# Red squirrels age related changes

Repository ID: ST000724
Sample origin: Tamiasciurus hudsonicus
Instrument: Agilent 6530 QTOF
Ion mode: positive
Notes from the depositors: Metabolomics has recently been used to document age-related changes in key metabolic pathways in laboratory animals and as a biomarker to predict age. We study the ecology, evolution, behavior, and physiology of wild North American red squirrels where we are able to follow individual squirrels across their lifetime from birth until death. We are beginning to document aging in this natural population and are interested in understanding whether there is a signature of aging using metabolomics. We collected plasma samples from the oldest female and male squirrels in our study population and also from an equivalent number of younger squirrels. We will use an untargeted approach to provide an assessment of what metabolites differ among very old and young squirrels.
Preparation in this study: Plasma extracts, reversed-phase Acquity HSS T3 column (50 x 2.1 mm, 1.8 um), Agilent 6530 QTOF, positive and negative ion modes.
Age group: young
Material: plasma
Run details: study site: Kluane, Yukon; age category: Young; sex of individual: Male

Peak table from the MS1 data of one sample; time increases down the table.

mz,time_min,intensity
575.330,22.47,1.5e4
437.341,22.47,1.1e4
487.369,22.47,6.8e3
593.304,22.47,6.7e3
535.823,22.47,6.5e3
771.018,22.47,5.5e3
443.334,22.47,4.3e3
449.321,22.47,4.0e3
484.352,22.47,3.4e3
559.356,22.47,3.2e3
591.307,22.47,3.1e3
780.010,22.47,2.8e3
516.358,22.47,2.8e3
411.325,22.47,2.6e3
833.548,22.47,2.4e3
596.345,22.48,3.9e3
331.264,22.48,3.5e3
449.325,22.48,3.5e3
313.254,22.48,3.2e3
622.408,22.48,2.9e3
985.704,22.48,2.8e3
520.338,22.49,9.2e3
674.428,22.49,4.8e3
267.646,22.49,4.1e3
604.301,22.49,2.5e3
645.425,22.49,2.4e3
308.192,22.50,1.3e4
385.242,22.50,7.8e3
309.209,22.50,6.0e3
602.302,22.50,5.6e3
612.322,22.50,4.9e3
329.245,22.50,4.9e3
728.449,22.50,4.2e3
365.191,22.50,4.0e3
775.495,22.50,3.9e3
789.480,22.50,3.8e3
311.252,22.50,3.7e3
324.164,22.50,3.7e3
675.428,22.50,3.5e3
585.374,22.50,3.3e3
